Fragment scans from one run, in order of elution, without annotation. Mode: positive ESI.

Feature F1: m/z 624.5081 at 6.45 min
[622.3871,100],
[399.2609,54],
[622.8909,50],
[599.4088,47],
[616.4598,41],
[338.1806,38],
[221.1386,37],
[617.4280,36],
[190.1165,34],
[285.1919,34],
[565.3281,34],
[572.9597,34],
[618.4290,34],
[162.9798,33],
[220.1375,33],
[388.1523,33],
[493.3659,33],
[177.1094,32],
[183.2118,32],
[340.0038,32],
[473.2913,32],
[588.8348,32],
[605.1712,32],
[606.3946,32],
[622.3114,32],
[133.0863,30],
[190.0890,30],
[267.1596,30]

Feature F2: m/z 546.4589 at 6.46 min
[529.3745,100],
[530.3782,56],
[177.1129,43],
[403.2326,41],
[337.1032,32],
[291.2313,29],
[133.0871,25],
[221.1355,22],
[335.2568,19],
[531.3781,18],
[338.1098,16],
[254.1461,15],
[233.0841,13],
[315.1785,13],
[303.1885,11],
[283.2280,10],
[268.0099,9],
[309.1671,9],
[404.2344,9],
[175.0922,9],
[243.1511,9],
[520.7991,9],
[147.1259,9],
[168.1071,9],
[268.2052,9],
[277.0983,9],
[111.0436,8],
[230.1547,8]

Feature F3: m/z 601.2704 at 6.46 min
[365.1352,100],
[149.0567,24],
[233.0789,23],
[593.9125,23],
[594.4214,19],
[596.3881,19],
[366.1352,19],
[105.0316,17],
[598.4094,17],
[177.1103,16],
[598.8981,16],
[597.9061,15],
[261.1065,14],
[596.8918,14],
[502.8249,13],
[345.2249,13],
[86.1019,12],
[294.1931,12],
[298.1622,11],
[298.7410,11],
[416.2180,11],
[408.2237,11],
[115.0748,10],
[124.0827,10],
[193.1109,10],
[221.1373,10],
[439.2549,10],
[243.1273,10]

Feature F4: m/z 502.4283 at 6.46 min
[485.3445,100],
[359.2061,48],
[486.3506,40],
[133.0857,13],
[177.1104,11],
[165.0909,11],
[291.2335,10],
[487.3501,10],
[121.0615,9],
[335.1858,9],
[233.0663,9],
[484.2017,9],
[209.1168,8],
[352.1610,8],
[163.0738,8],
[199.0602,8],
[254.1366,8],
[132.0945,7],
[279.1938,7],
[291.1897,7],
[93.0727,7],
[317.2508,7],
[499.9771,7],
[308.1681,7],
[166.0963,7],
[167.1048,7],
[194.1012,7],
[272.2185,7]

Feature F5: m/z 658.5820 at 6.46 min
[641.4810,100],
[365.1344,65],
[656.4933,64],
[642.4902,52],
[366.1413,30],
[115.0556,27],
[453.3296,27],
[175.0960,23],
[275.1590,21],
[119.0846,20],
[656.9332,20],
[129.0728,20],
[227.1483,20],
[315.2880,19],
[317.6900,19],
[441.2603,19],
[643.4725,19],
[304.1517,18],
[317.2472,18],
[582.2969,18],
[623.4680,18],
[648.4040,18],
[177.1094,17],
[221.1382,17],
[311.2312,17],
[319.2227,17],
[495.3510,17],
[642.8632,17]

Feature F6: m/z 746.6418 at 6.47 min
[744.5414,100],
[729.5360,62],
[353.2177,46],
[315.2849,32],
[656.8983,29],
[730.5381,29],
[283.1711,27],
[743.4446,26],
[119.0834,25],
[133.0857,25],
[712.3793,25],
[211.1478,24],
[244.1421,24],
[281.0373,24],
[111.1148,23],
[125.1347,23],
[178.0788,23],
[651.3751,23],
[736.9857,23],
[744.4696,23],
[195.1358,22],
[337.1068,22],
[371.2239,22],
[505.2768,22],
[539.9882,22],
[587.8224,22],
[95.0838,21],
[108.0554,21]

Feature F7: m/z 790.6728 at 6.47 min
[773.5450,100],
[788.5766,61],
[774.5614,55],
[265.1612,31],
[339.1431,25],
[439.0965,25],
[353.2013,24],
[614.2784,24],
[635.4594,24],
[133.0880,23],
[245.0562,23],
[137.0926,22],
[116.0816,21],
[121.0694,21],
[223.1478,21],
[263.1498,21],
[591.3615,21],
[410.8690,20],
[775.5870,20],
[149.0591,19],
[155.1050,19],
[485.2851,19],
[763.9888,19],
[131.0693,18],
[320.2306,18],
[345.9357,18],
[387.2052,18],
[396.0458,18]

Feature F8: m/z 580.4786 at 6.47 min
[163.0769,100],
[578.8650,76],
[149.0600,71],
[578.3627,48],
[574.3726,39],
[105.0327,38],
[133.0837,38],
[399.1450,33],
[571.8995,33],
[341.1006,31],
[193.0861,29],
[572.4049,28],
[177.1107,23],
[563.3920,22],
[375.2014,21],
[267.1547,20],
[338.1049,20],
[342.1048,20],
[366.1326,18],
[283.1541,18],
[343.1052,18],
[265.1358,17],
[369.1332,17],
[341.2002,16],
[571.9850,16],
[144.0731,15],
[400.1555,15],
[221.1388,15]

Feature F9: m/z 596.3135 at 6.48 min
[163.0752,100],
[149.0595,46],
[105.0331,37],
[221.1164,22],
[341.1030,20],
[193.0853,18],
[150.0624,15],
[342.1080,11],
[400.1481,9],
[415.2621,8],
[593.9074,8],
[251.1284,7],
[593.3387,7],
[133.0848,7],
[164.0788,6],
[177.1143,6],
[194.0891,6],
[593.8614,6],
[579.3411,5],
[399.1423,5],
[166.0862,5],
[200.1165,5],
[377.3283,5],
[594.3762,5],
[123.1191,5],
[561.8598,5],
[594.3174,5],
[117.0958,4]

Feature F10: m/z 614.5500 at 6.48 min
[597.4575,100],
[612.4711,53],
[133.0829,39],
[407.2910,36],
[598.4659,33],
[319.2252,30],
[177.1108,23],
[327.2054,23],
[595.4412,22],
[320.2304,22],
[337.1101,17],
[205.1496,16],
[583.3774,16],
[221.1371,16],
[265.1647,16],
[353.2163,14],
[243.1597,13],
[315.2897,12],
[111.1170,12],
[271.2549,12],
[356.1948,12],
[113.1317,12],
[195.1248,12],
[298.7360,12],
[592.3241,12],
[312.7379,11],
[338.1372,11],
[448.1166,11]

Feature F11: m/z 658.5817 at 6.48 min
[656.4922,100],
[365.1375,66],
[641.4858,41],
[366.1299,31],
[453.3258,22],
[471.3456,22],
[337.0985,21],
[638.4001,17],
[639.4824,16],
[569.3637,16],
[299.7506,15],
[315.2936,15],
[133.0903,14],
[364.2472,14],
[495.2497,14],
[639.3751,14],
[109.1017,13],
[313.2643,13],
[315.1263,13],
[147.0779,13],
[655.4399,13],
[244.0708,12],
[317.2050,12],
[459.2824,12],
[626.9085,12],
[105.0348,12],
[142.1504,12],
[175.1461,12]

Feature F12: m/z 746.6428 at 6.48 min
[729.5369,100],
[744.5450,96],
[730.5402,44],
[727.5272,39],
[547.3416,37],
[744.4780,31],
[177.1092,30],
[399.2138,30],
[377.2125,27],
[132.0740,26],
[171.1045,26],
[342.7631,26],
[549.3241,26],
[210.0986,25],
[228.2315,25],
[558.3403,25],
[265.1599,24],
[134.0918,23],
[445.0956,23],
[728.5229,23],
[273.1708,22],
[183.1152,21],
[327.1972,21],
[361.2520,21],
[460.2130,21],
[497.7039,21],
[712.9459,21],
[742.4856,21]

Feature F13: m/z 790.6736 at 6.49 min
[788.5737,100],
[773.5643,65],
[774.5780,37],
[365.1851,31],
[201.1246,27],
[337.1043,27],
[221.1419,26],
[243.1585,26],
[355.8872,24],
[636.4225,24],
[701.9257,24],
[397.2380,23],
[609.9895,23],
[235.1311,22],
[264.1185,22],
[455.5503,22],
[519.3487,22],
[683.3820,22],
[155.1027,21],
[161.1173,21],
[177.1102,21],
[757.4420,21],
[760.4655,21],
[118.0975,20],
[123.1235,20],
[197.1240,20],
[211.1269,20],
[251.1505,20]

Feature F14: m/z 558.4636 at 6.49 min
[549.8872,100],
[556.3577,97],
[552.3614,86],
[550.3857,77],
[131.0718,43],
[556.4501,42],
[133.0847,37],
[507.3621,35],
[458.7907,33],
[555.3494,32],
[124.0828,29],
[241.9942,29],
[556.8566,29],
[261.1122,28],
[301.2740,28],
[551.3879,28],
[399.2496,27],
[552.8787,27],
[541.4125,26],
[555.6656,26],
[102.0629,25],
[517.8274,25],
[134.0883,24],
[324.6989,24],
[407.3373,24],
[427.2338,24],
[524.3588,24],
[528.3083,24]

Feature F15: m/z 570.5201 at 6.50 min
[553.4310,100],
[371.2262,77],
[568.4441,67],
[554.4355,43],
[133.0872,36],
[177.1147,35],
[551.4190,34],
[552.4119,31],
[538.8502,29],
[221.1354,28],
[271.2649,27],
[327.1981,26],
[189.0397,20],
[210.1100,20],
[265.1663,19],
[495.5327,18],
[228.2374,17],
[243.1530,17],
[294.0977,17],
[472.2844,17],
[472.7902,17],
[549.8440,17],
[233.0716,16],
[244.1577,16],
[371.1819,16],
[466.2549,16],
[481.7943,16],
[568.3386,16]

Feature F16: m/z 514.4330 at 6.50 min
[505.8669,100],
[506.3658,98],
[508.3380,47],
[506.8674,45],
[133.0855,39],
[512.3240,36],
[512.8260,36],
[333.1867,34],
[177.1103,29],
[227.1262,29],
[124.0806,25],
[245.1424,22],
[508.8387,19],
[289.1645,18],
[509.3401,18],
[271.1830,16],
[394.3425,15],
[265.1586,15],
[386.7829,15],
[415.2621,14],
[511.3578,14],
[122.0668,14],
[266.1514,14],
[327.2654,14],
[417.2328,14],
[467.1826,14],
[217.1421,13],
[429.2002,13]

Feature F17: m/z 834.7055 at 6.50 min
[817.5901,100],
[398.2450,44],
[237.1688,42],
[818.6021,42],
[177.1072,41],
[396.3863,41],
[133.0839,39],
[136.1190,39],
[267.0539,38],
[316.2934,38],
[199.1388,36],
[300.2015,36],
[353.1954,36],
[461.2814,36],
[584.8234,36],
[627.7100,36],
[137.0973,34],
[265.1587,34],
[366.2343,34],
[587.6106,34],
[592.4690,34],
[252.1786,33],
[258.1842,33],
[309.1939,33],
[309.2282,33],
[367.1671,33],
[589.7379,33],
[761.5511,33]

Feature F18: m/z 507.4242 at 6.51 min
[498.8539,100],
[505.8633,98],
[429.3173,52],
[499.3556,52],
[501.8251,48],
[501.3304,37],
[298.1691,35],
[102.0660,33],
[424.3629,31],
[178.1187,28],
[418.2569,28],
[133.0858,28],
[163.0764,28],
[414.7623,28],
[124.0806,26],
[177.1082,26],
[407.3316,25],
[154.0101,22],
[333.1945,22],
[416.2577,18],
[199.1285,17],
[471.7834,17],
[117.0906,16],
[265.1275,16],
[292.9941,16],
[317.7005,16],
[342.7813,16],
[417.2470,16]

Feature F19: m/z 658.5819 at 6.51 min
[641.4863,100],
[656.4933,86],
[177.1103,78],
[642.4937,78],
[133.0856,72],
[221.1389,54],
[365.1318,49],
[459.2726,34],
[353.2193,30],
[640.4681,30],
[641.3740,26],
[265.1624,26],
[461.3011,26],
[643.4861,24],
[135.1211,23],
[227.1574,23],
[315.2860,23],
[639.4650,23],
[237.0341,22],
[377.3938,22],
[296.7016,21],
[471.2999,21],
[261.1076,20],
[262.0964,20],
[290.1864,20],
[310.1974,20],
[480.4816,20],
[295.1634,19]

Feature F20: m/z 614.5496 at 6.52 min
[597.4557,100],
[598.4624,51],
[612.4681,48],
[133.0860,28],
[595.4412,24],
[177.1102,23],
[415.2531,22],
[121.0606,12],
[315.2931,12],
[243.1614,11],
[337.1054,11],
[208.0774,10],
[163.1170,10],
[465.2850,10],
[279.2072,9],
[155.1001,9],
[420.7244,9],
[597.8818,9],
[606.3559,9],
[105.0722,9],
[228.0842,8],
[279.2304,8],
[460.7374,8],
[572.3369,8],
[599.4700,8],
[95.0550,8],
[178.1163,8],
[287.1799,8]

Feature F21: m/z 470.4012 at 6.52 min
[461.8383,100],
[464.3157,44],
[462.3385,37],
[464.8185,19],
[468.2982,19],
[133.0833,18],
[462.8414,16],
[261.1078,14],
[468.8055,14],
[124.0783,10],
[232.1315,9],
[371.2399,9],
[320.7520,8],
[370.7390,8],
[265.1660,8],
[362.2280,8],
[362.7216,8],
[463.3381,8],
[373.2134,7],
[467.3216,7],
[177.1107,7],
[453.3249,7],
[465.2990,7],
[127.1466,6],
[384.2366,6],
[318.2147,6],
[367.2660,5],
[463.8195,5]

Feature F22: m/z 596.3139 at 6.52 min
[163.0759,100],
[149.0595,95],
[105.0335,57],
[341.1015,56],
[193.0840,39],
[221.1150,26],
[369.1286,15],
[106.0380,13],
[342.1060,12],
[194.0864,11],
[150.0640,11],
[177.1123,10],
[415.2493,9],
[144.0768,9],
[399.1479,9],
[593.3702,8],
[133.0850,7],
[233.0814,7],
[579.2258,6],
[583.4360,6],
[271.2628,6],
[343.1027,6],
[315.2868,6],
[353.2093,5],
[219.1251,5],
[149.0979,5],
[222.1217,5],
[381.0975,5]

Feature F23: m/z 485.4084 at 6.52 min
[482.4048,100],
[476.8432,84],
[483.4104,62],
[483.8449,59],
[465.3744,54],
[477.3479,45],
[133.0847,42],
[479.3206,41],
[475.3373,39],
[395.2271,31],
[392.7467,31],
[479.8204,27],
[384.2342,24],
[289.1631,22],
[113.1295,18],
[483.3473,18],
[142.1195,18],
[342.7587,17],
[393.2454,17],
[166.0886,16],
[224.1886,16],
[389.1756,16],
[230.1517,16],
[461.2766,16],
[481.8334,16],
[199.1197,15],
[252.1648,15],
[367.8034,15]

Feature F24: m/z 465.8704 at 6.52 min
[455.3311,100],
[457.3073,95],
[454.8307,94],
[457.8083,81],
[373.2137,71],
[464.3141,60],
[463.3490,52],
[458.3059,51],
[463.8469,51],
[177.1081,40],
[373.7155,38],
[455.8362,37],
[463.3118,35],
[232.1315,29],
[458.8113,28],
[370.7223,27],
[363.2221,26],
[254.1462,25],
[333.1922,25],
[315.2884,22],
[233.0594,20],
[283.1667,19],
[456.3399,19],
[330.1959,18],
[446.3227,18],
[124.0783,17],
[222.1459,17],
[265.1727,17]

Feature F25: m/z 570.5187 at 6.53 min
[553.4290,100],
[371.2285,52],
[568.4392,48],
[177.1131,37],
[554.4371,35],
[551.4141,24],
[309.1943,24],
[265.1622,21],
[144.0744,15],
[337.1013,15],
[555.4356,14],
[568.3854,12],
[372.2227,12],
[331.1793,11],
[556.4388,10],
[568.8652,10],
[102.0688,10],
[221.1409,10],
[289.2794,10],
[254.1429,9],
[403.2557,9],
[107.0822,9],
[189.0462,9],
[254.1936,9],
[298.7461,9],
[398.2647,9],
[403.3675,9],
[450.2762,9]

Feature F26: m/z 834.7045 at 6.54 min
[817.5916,100],
[832.6012,46],
[818.5851,40],
[133.0885,22],
[184.0661,22],
[265.1923,21],
[635.3878,20],
[253.0571,19],
[265.1558,18],
[316.2990,18],
[526.7692,18],
[366.1354,17],
[143.0882,16],
[220.1348,16],
[315.2798,16],
[816.6666,16],
[134.1061,16],
[237.1627,16],
[599.9451,16],
[625.3015,16],
[805.3992,16],
[251.1882,15],
[278.2148,15],
[309.1989,15],
[177.1065,14],
[227.1260,14],
[315.9879,14],
[425.2142,14]

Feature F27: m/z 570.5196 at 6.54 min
[553.4304,100],
[371.2271,61],
[133.0859,29],
[177.1127,27],
[554.4346,23],
[309.1916,20],
[568.4387,20],
[481.3013,19],
[189.0419,18],
[265.1593,18],
[221.1397,17],
[555.4341,17],
[551.4111,17],
[283.1661,13],
[509.3908,12],
[163.0282,9],
[552.4232,9],
[155.1026,9],
[538.3372,9],
[188.1010,8],
[218.1070,8],
[261.1087,8],
[105.0388,8],
[111.1191,8],
[199.1240,8],
[252.1628,8],
[113.1317,8],
[222.1385,8]

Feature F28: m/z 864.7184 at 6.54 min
[848.5992,100],
[847.5930,98],
[861.6177,81],
[862.6074,77],
[353.2157,74],
[354.8789,65],
[429.5092,65],
[861.3397,65],
[536.9158,63],
[133.0843,60],
[311.0910,60],
[321.2259,60],
[585.3140,58],
[598.4446,58],
[681.7300,58],
[183.2120,56],
[141.1589,53],
[222.1452,53],
[316.3061,53],
[437.1824,53],
[602.5532,53],
[793.8123,53],
[795.5578,53],
[243.1367,51],
[398.2411,51],
[415.2494,51],
[662.3921,51],
[849.6186,51]

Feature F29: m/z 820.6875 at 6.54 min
[803.5638,100],
[804.5745,92],
[133.0852,73],
[817.5811,69],
[818.5824,50],
[95.0870,41],
[309.1880,40],
[560.8469,33],
[117.0922,31],
[397.2364,30],
[616.2858,30],
[159.0997,28],
[184.0661,28],
[626.3907,28],
[197.0876,27],
[265.1615,27],
[439.3153,27],
[472.2716,27],
[113.1338,26],
[213.2197,26],
[257.2449,26],
[632.2811,26],
[805.5705,26],
[177.1116,25],
[181.1136,25],
[301.2751,25],
[355.2198,25],
[451.4221,25]

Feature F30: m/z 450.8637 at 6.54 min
[442.3013,100],
[351.2031,31],
[448.8382,31],
[442.8048,26],
[440.3280,25],
[439.8250,23],
[362.2162,20],
[448.3357,16],
[221.1337,16],
[443.3065,16],
[449.3417,16],
[133.0860,13],
[243.1517,13],
[177.1134,12],
[298.1623,11],
[351.7046,10],
[444.8061,9],
[340.7103,8],
[362.7299,8],
[421.2654,8],
[144.0912,8],
[340.2100,8],
[447.7853,8],
[183.2120,8],
[134.0900,7],
[432.3198,7],
[360.1907,7],
[378.2750,7]

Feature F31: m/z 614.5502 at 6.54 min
[597.4586,100],
[598.4612,66],
[612.4614,50],
[337.1039,49],
[415.2509,43],
[177.1116,36],
[133.0844,33],
[315.2930,33],
[371.2268,29],
[595.4433,27],
[612.8895,24],
[221.1375,23],
[310.1905,22],
[353.2110,22],
[599.4695,22],
[309.1902,20],
[243.1646,19],
[416.2622,18],
[600.4626,18],
[552.7916,18],
[193.0391,16],
[272.2661,16],
[596.4387,15],
[604.3804,15],
[296.1984,14],
[343.2564,14],
[399.2534,14],
[238.1742,13]

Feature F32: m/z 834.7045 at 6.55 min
[817.5928,100],
[818.5858,44],
[832.6066,21],
[133.0855,20],
[177.1115,18],
[485.2868,14],
[636.4099,13],
[365.1313,13],
[819.5967,13],
[719.1267,12],
[221.1352,11],
[271.2642,11],
[381.2346,11],
[142.0696,10],
[291.2132,10],
[417.0781,10],
[483.0863,10],
[179.1202,9],
[188.1069,9],
[218.0950,9],
[406.2673,9],
[799.4565,9],
[101.0589,9],
[175.0985,9],
[193.1052,9],
[231.1328,9],
[283.1809,9],
[313.1947,9]

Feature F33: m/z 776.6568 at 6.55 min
[759.5479,100],
[774.5770,65],
[221.1396,58],
[773.5617,56],
[177.1089,54],
[591.3532,44],
[265.1642,42],
[213.2221,36],
[760.5521,31],
[315.2880,30],
[486.3079,29],
[133.0851,26],
[222.1434,26],
[271.2664,25],
[353.2231,25],
[397.2345,25],
[761.5582,24],
[235.2130,19],
[309.1910,19],
[175.0932,19],
[302.2732,19],
[143.1095,18],
[529.3224,18],
[257.2594,17],
[286.0924,17],
[517.5642,17],
[138.1373,17],
[263.0755,17]

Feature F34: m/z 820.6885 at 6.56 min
[803.5626,100],
[818.5894,78],
[635.3837,58],
[817.5820,54],
[177.1089,53],
[257.2520,47],
[805.5864,45],
[221.1378,42],
[447.3839,38],
[804.5635,38],
[117.0870,35],
[294.2031,34],
[153.0935,32],
[407.0572,32],
[771.4912,32],
[254.0635,31],
[271.2571,31],
[407.1976,31],
[545.2628,31],
[608.3986,31],
[161.0943,30],
[172.9740,30],
[214.2278,30],
[265.1651,30],
[365.1731,30],
[408.8120,30],
[436.9366,30],
[451.3751,30]

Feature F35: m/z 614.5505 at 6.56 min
[597.4555,100],
[598.4570,22],
[133.0854,18],
[415.2522,17],
[177.1120,15],
[337.1065,14],
[221.1355,13],
[265.1713,13],
[315.2869,12],
[516.3067,12],
[240.1127,12],
[599.4579,12],
[583.3524,11],
[612.4637,11],
[371.2224,9],
[582.3612,7],
[612.8803,7],
[323.2491,7],
[298.1413,7],
[600.4813,7],
[125.1346,7],
[134.0875,7],
[263.1658,7],
[271.2655,6],
[593.3605,6],
[259.0920,6],
[262.1347,6],
[595.4460,6]

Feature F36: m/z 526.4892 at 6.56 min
[509.4047,100],
[327.2016,46],
[510.4102,34],
[221.1365,24],
[315.2902,24],
[177.1107,23],
[524.4152,20],
[511.4165,20],
[507.3760,15],
[265.1649,13],
[133.0854,13],
[155.0988,12],
[309.1884,12],
[436.7723,10],
[508.3922,10],
[494.3102,9],
[117.0926,9],
[239.1486,9],
[227.2530,9],
[245.1370,9],
[328.2102,9],
[233.0727,8],
[338.2793,8],
[271.2603,7],
[289.1541,7],
[460.7626,7],
[523.8522,7],
[210.1127,7]

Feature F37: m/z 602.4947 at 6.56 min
[365.1367,100],
[593.9207,55],
[133.0865,46],
[366.1411,40],
[177.1129,33],
[144.0775,32],
[377.2196,25],
[233.0771,24],
[261.1134,20],
[594.9236,19],
[596.9060,18],
[594.4156,17],
[599.4662,15],
[367.1365,14],
[503.3227,14],
[585.5346,14],
[327.7399,13],
[221.1480,13],
[262.1315,13],
[277.2304,13],
[117.0859,12],
[199.1246,12],
[243.1536,12],
[417.2995,12],
[428.2611,12],
[594.3135,12],
[595.4280,12],
[597.3842,12]

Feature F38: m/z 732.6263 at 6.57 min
[715.5208,100],
[729.5363,73],
[133.0876,72],
[177.1105,71],
[716.5218,67],
[730.5304,43],
[221.1381,37],
[257.2476,29],
[397.2495,28],
[547.3292,28],
[271.2605,27],
[717.5246,27],
[161.1187,27],
[309.1932,22],
[265.1642,17],
[301.2732,17],
[272.2717,17],
[117.0872,17],
[315.2939,16],
[302.2821,15],
[310.1906,15],
[549.3417,15],
[485.2952,14],
[162.1204,14],
[266.1678,14],
[441.2607,13],
[227.1263,12],
[399.2568,12]

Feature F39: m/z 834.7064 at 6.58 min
[817.5924,100],
[818.5905,64],
[636.3793,33],
[265.1646,30],
[177.1120,23],
[175.0922,22],
[458.2352,22],
[229.9222,22],
[832.4965,22],
[536.9196,21],
[752.5237,21],
[819.5900,21],
[245.1213,20],
[302.1471,20],
[117.0886,19],
[147.1137,19],
[315.2939,19],
[392.1577,19],
[635.1078,19],
[162.8300,18],
[266.1673,18],
[305.1299,18],
[309.1968,18],
[353.2230,18],
[381.1451,18],
[505.8619,18],
[613.6422,18],
[121.1020,18]

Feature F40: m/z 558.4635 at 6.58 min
[549.8895,100],
[552.3619,66],
[550.3909,55],
[133.0867,51],
[550.8887,45],
[552.8699,28],
[177.1109,26],
[163.0753,21],
[305.1543,20],
[333.1905,19],
[459.7836,17],
[555.3246,17],
[378.2125,17],
[400.2744,15],
[499.3499,15],
[525.3891,15],
[461.2534,15],
[120.0912,14],
[131.0726,14],
[289.1562,14],
[183.2101,14],
[111.0685,13],
[336.2163,13],
[411.2273,13],
[556.4521,13],
[227.1271,13],
[459.2901,13],
[539.3491,13]

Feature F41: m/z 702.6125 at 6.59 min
[685.5094,100],
[686.5114,39],
[133.0846,37],
[365.1351,33],
[177.1128,29],
[687.5110,22],
[271.2639,18],
[315.2900,16],
[265.1639,15],
[309.1896,15],
[221.1367,14],
[700.5107,13],
[503.3138,12],
[163.0724,11],
[353.2209,10],
[183.2116,10],
[397.2451,9],
[219.1213,9],
[371.2220,8],
[338.1056,7],
[386.2532,7],
[492.4088,7],
[328.2301,7],
[509.4509,7],
[105.0348,7],
[128.1642,7],
[359.3135,7],
[117.0934,6]

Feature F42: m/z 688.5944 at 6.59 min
[177.1119,100],
[671.4954,89],
[672.4987,46],
[685.5101,39],
[503.3072,32],
[221.1375,30],
[133.0864,28],
[315.2959,27],
[353.2195,27],
[686.5182,20],
[265.1632,20],
[272.2607,16],
[309.1907,15],
[673.5060,15],
[301.2782,15],
[539.3465,15],
[590.8814,14],
[175.0909,14],
[271.2648,12],
[397.2456,12],
[486.8919,12],
[227.2377,11],
[496.3946,11],
[262.1383,11],
[469.2392,11],
[504.3068,11],
[383.7431,10],
[635.4097,10]

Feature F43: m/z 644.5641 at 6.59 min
[627.4678,100],
[628.4755,37],
[133.0857,36],
[301.2722,32],
[177.1118,31],
[257.2470,20],
[309.1924,19],
[221.1397,18],
[459.2841,18],
[265.1647,17],
[460.2722,14],
[642.4857,13],
[641.4854,12],
[117.0912,12],
[539.4220,11],
[365.1287,11],
[310.1915,10],
[353.2156,10],
[183.2104,10],
[629.4728,10],
[223.1507,9],
[302.2761,9],
[637.9364,8],
[407.3386,8],
[583.4358,8],
[371.2357,7],
[111.1170,7],
[227.2354,7]

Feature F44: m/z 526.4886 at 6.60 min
[509.4053,100],
[510.4047,30],
[327.2010,28],
[133.0860,26],
[177.1117,22],
[221.1383,16],
[428.2631,15],
[271.2601,12],
[315.2905,11],
[199.1258,11],
[328.2028,10],
[309.1794,8],
[437.2728,8],
[239.1478,8],
[227.2376,7],
[265.1609,7],
[243.1513,7],
[102.0689,6],
[232.1347,6],
[511.4070,6],
[113.1308,5],
[425.7392,5],
[316.2898,4],
[365.1281,4],
[161.1148,4],
[222.1423,4],
[377.3255,4],
[245.1380,4]

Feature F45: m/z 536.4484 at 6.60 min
[527.8763,100],
[528.3784,52],
[133.0860,51],
[528.8783,30],
[530.3589,28],
[530.8588,22],
[437.2741,19],
[533.3934,14],
[436.7687,14],
[531.3514,11],
[102.0669,10],
[333.1871,9],
[175.0988,8],
[221.1381,8],
[494.3121,8],
[375.1942,8],
[265.1632,7],
[298.1624,7],
[177.1097,7],
[152.0622,6],
[377.2704,6],
[199.0895,6],
[511.2071,6]

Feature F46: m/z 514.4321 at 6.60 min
[505.8630,100],
[508.3426,50],
[506.3639,40],
[417.2389,27],
[133.0864,24],
[508.8434,19],
[506.8644,19],
[414.7606,15],
[507.3703,13],
[177.1104,13],
[221.1375,10],
[265.1746,8],
[144.0769,8],
[509.8419,7],
[342.7681,7],
[509.3376,7],
[183.2101,7],
[417.7445,7],
[483.8412,7],
[415.2649,6],
[384.2340,6],
[377.2157,6],
[386.7914,6],
[512.4156,6],
[375.2011,5],
[443.3017,5],
[498.3605,5]

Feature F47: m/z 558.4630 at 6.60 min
[556.4406,100],
[549.8889,93],
[550.3923,75],
[133.0849,71],
[552.3689,43],
[458.7906,32],
[552.8643,29],
[459.2878,25],
[539.4223,25],
[177.1122,22],
[527.8815,22],
[541.3721,22],
[323.2334,21],
[261.1125,20],
[553.3701,18],
[124.0840,18],
[163.0747,18],
[555.4305,16],
[221.1323,15],
[419.2277,15],
[229.1505,15],
[550.8784,15],
[555.3798,14],
[538.3609,14],
[542.6066,14],
[110.1071,13],
[518.9952,13],
[269.0722,13]

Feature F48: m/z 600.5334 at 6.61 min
[583.2337,100],
[133.0385,49],
[584.2359,44],
[177.0491,32],
[257.1566,29],
[265.0717,21],
[415.1090,20],
[301.1664,19],
[221.0596,15],
[365.0070,12],
[283.0707,12],
[598.2473,11],
[309.0826,11],
[416.1088,10],
[597.2460,8],
[261.0215,7],
[134.0402,6],
[345.1774,6],
[315.1779,6],
[585.2427,5],
[183.1463,5],
[594.2164,5],
[113.0937,5],
[502.6619,5],
[266.0771,4],
[213.1459,4],
[293.0912,4],
[258.1528,4]

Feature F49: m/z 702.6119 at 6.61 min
[685.2644,100],
[686.2745,62],
[365.0050,47],
[133.0378,42],
[177.0491,34],
[315.1763,26],
[265.0692,20],
[271.1650,17],
[503.1243,15],
[117.0486,14],
[164.0202,13],
[459.1181,13],
[700.2855,13],
[163.0174,12],
[223.0686,12],
[688.2669,11],
[397.1031,11],
[221.0556,11],
[353.0911,11],
[606.2026,10],
[641.2392,10],
[443.0070,10],
[371.0972,9],
[630.6687,9],
[597.2545,9],
[605.2087,9],
[667.8578,8],
[687.2704,8]

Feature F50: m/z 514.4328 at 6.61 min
[505.6843,100],
[506.1837,47],
[508.1606,34],
[512.2330,27],
[508.6620,22],
[133.0397,19],
[506.6871,18],
[406.0993,10],
[507.1846,9],
[495.2152,8],
[415.1125,8],
[417.0913,8],
[177.0491,7],
[498.1683,6],
[271.1731,6],
[496.2191,6],
[227.1639,6],
[497.1770,6],
[245.0567,5],
[217.0301,5],
[127.0680,4],
[443.1315,4],
[484.1727,4],
[499.1606,4]

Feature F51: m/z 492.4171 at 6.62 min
[483.6797,100],
[486.1575,53],
[484.1797,41],
[487.1570,26],
[484.6798,24],
[395.0870,19],
[486.6539,18],
[133.0400,14],
[393.1080,13],
[384.1007,11],
[177.0477,9],
[271.1638,7],
[485.1803,7],
[298.0579,7],
[475.1688,6],
[102.0294,5],
[487.6653,5],
[375.0729,5],
[232.9855,5],
[461.6715,5],
[230.0733,5],
[377.0816,5],
[481.1004,4],
[289.0554,4],
[221.0561,4]

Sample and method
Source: Homo sapiens
Instrument: maXis
Study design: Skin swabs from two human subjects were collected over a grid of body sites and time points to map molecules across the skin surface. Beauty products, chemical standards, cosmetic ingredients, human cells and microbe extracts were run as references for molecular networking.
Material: skin swab
Dataset: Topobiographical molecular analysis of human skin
